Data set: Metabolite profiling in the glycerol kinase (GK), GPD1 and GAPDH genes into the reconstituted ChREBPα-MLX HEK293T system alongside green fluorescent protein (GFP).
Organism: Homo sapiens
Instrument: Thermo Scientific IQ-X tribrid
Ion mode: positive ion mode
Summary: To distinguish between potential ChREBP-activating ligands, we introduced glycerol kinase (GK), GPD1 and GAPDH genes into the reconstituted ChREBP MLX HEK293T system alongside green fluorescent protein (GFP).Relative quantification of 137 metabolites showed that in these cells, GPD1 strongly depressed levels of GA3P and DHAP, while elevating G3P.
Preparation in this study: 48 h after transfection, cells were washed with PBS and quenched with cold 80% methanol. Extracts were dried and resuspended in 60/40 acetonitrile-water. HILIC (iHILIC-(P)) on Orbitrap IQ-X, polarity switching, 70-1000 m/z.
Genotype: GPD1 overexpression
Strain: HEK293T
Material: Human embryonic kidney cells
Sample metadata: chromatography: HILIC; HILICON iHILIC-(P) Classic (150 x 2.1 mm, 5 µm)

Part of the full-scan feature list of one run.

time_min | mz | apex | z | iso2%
15.20 | 526.717 | 3.7e5 | - | -
15.20 | 460.745 | 3.5e5 | - | -
15.20 | 504.735 | 1.7e5 | - | -
15.20 | 528.716 | 1.3e5 | - | -
15.20 | 384.795 | 1.3e5 | - | -
15.20 | 444.797 | 1.2e5 | - | -
15.20 | 462.744 | 1.1e5 | - | -
15.20 | 628.736 | 1.0e5 | - | -
15.20 | 566.736 | 9.2e4 | - | -
15.20 | 626.673 | 9.2e4 | - | -
15.20 | 666.692 | 8.6e4 | - | -
15.20 | 582.684 | 8.4e4 | - | -
15.20 | 750.674 | 8.2e4 | - | -
15.20 | 164.898 | 7.5e4 | - | -
15.20 | 506.733 | 7.2e4 | - | -
15.20 | 664.630 | 7.1e4 | - | -
15.20 | 688.674 | 6.7e4 | - | -
15.20 | 728.692 | 6.7e4 | - | -
15.20 | 604.692 | 5.7e4 | - | -
15.20 | 726.629 | 5.5e4 | - | -
15.20 | 327.194 | 5.4e4 | - | -
15.20 | 788.630 | 5.3e4 | - | -
15.20 | 256.861 | 5.2e4 | - | -
15.20 | 286.836 | 5.0e4 | - | -
15.20 | 748.611 | 4.9e4 | - | -
15.20 | 628.672 | 4.9e4 | - | -
15.20 | 630.735 | 4.6e4 | - | -
15.20 | 592.779 | 4.1e4 | - | -
15.20 | 810.612 | 4.1e4 | - | -
15.20 | 584.682 | 4.1e4 | - | -
15.20 | 668.690 | 3.9e4 | - | -
15.20 | 752.672 | 3.9e4 | - | -
15.20 | 728.628 | 3.8e4 | - | -
15.20 | 850.630 | 3.7e4 | - | -
15.20 | 568.734 | 3.4e4 | - | -
15.20 | 666.628 | 3.3e4 | - | -
15.20 | 446.796 | 3.3e4 | - | -
15.22 | 260.858 | 5.1e5 | - | -
15.22 | 420.753 | 4.1e5 | - | -
15.22 | 542.691 | 2.3e5 | - | -
15.22 | 360.815 | 1.8e5 | - | -
15.22 | 482.753 | 1.7e5 | - | -
15.22 | 476.719 | 1.5e5 | - | -
15.22 | 422.751 | 1.5e5 | - | -
15.22 | 520.709 | 1.3e5 | - | -
15.22 | 558.665 | 1.3e5 | - | -
15.22 | 544.754 | 1.2e5 | - | -
15.22 | 262.856 | 1.1e5 | - | -
15.22 | 606.754 | 1.1e5 | - | -
15.22 | 544.689 | 1.0e5 | - | -
15.22 | 400.769 | 9.3e4 | - | -
15.22 | 766.648 | 8.8e4 | - | -
15.22 | 644.710 | 8.7e4 | - | -
15.22 | 582.710 | 8.7e4 | - | -
15.22 | 642.647 | 7.8e4 | - | -
15.22 | 560.663 | 7.5e4 | - | -
15.22 | 478.717 | 7.3e4 | - | -
15.22 | 302.810 | 6.7e4 | - | -
15.22 | 522.707 | 6.5e4 | - | -
15.22 | 682.666 | 6.0e4 | - | -
15.22 | 484.751 | 5.6e4 | - | -
15.22 | 704.648 | 5.6e4 | - | -
15.22 | 176.883 | 5.4e4 | - | -
15.22 | 744.666 | 5.2e4 | - | -
15.22 | 220.864 | 5.2e4 | - | -
15.22 | 546.752 | 5.0e4 | - | -
15.22 | 608.753 | 4.7e4 | - | -
15.22 | 804.603 | 4.7e4 | - | -
15.22 | 720.622 | 4.7e4 | - | -
15.22 | 362.813 | 4.7e4 | - | -
15.22 | 742.604 | 4.6e4 | - | -
15.22 | 620.665 | 4.6e4 | - | -
15.22 | 646.708 | 4.5e4 | - | -
15.22 | 768.646 | 4.5e4 | - | -
15.22 | 680.603 | 4.4e4 | - | -
15.22 | 644.646 | 4.1e4 | - | -
15.22 | 598.657 | 4.0e4 | - | -
15.22 | 826.586 | 3.9e4 | - | -
15.22 | 462.770 | 3.9e4 | - | -
15.22 | 866.604 | 3.8e4 | - | -
15.22 | 764.585 | 3.7e4 | - | -
15.22 | 358.777 | 3.3e4 | - | -
15.22 | 784.620 | 3.2e4 | - | -
15.25 | 398.771 | 2.5e5 | - | -
15.25 | 138.920 | 2.4e5 | - | -
15.25 | 436.727 | 1.8e5 | - | -
15.25 | 180.872 | 1.5e5 | - | -
15.25 | 460.771 | 1.2e5 | - | -
15.25 | 560.728 | 9.9e4 | - | -
15.25 | 498.727 | 9.5e4 | - | -
15.25 | 622.728 | 7.7e4 | - | -
15.25 | 438.725 | 7.4e4 | - | -
15.25 | 660.684 | 7.3e4 | - | -
15.25 | 536.683 | 7.3e4 | - | -
15.25 | 492.693 | 6.9e4 | - | -
15.25 | 782.622 | 6.5e4 | - | -
15.25 | 94.933 | 6.2e4 | - | -
15.25 | 500.726 | 5.3e4 | - | -
15.25 | 98.926 | 5.1e4 | - | -
15.25 | 562.726 | 4.9e4 | - | -
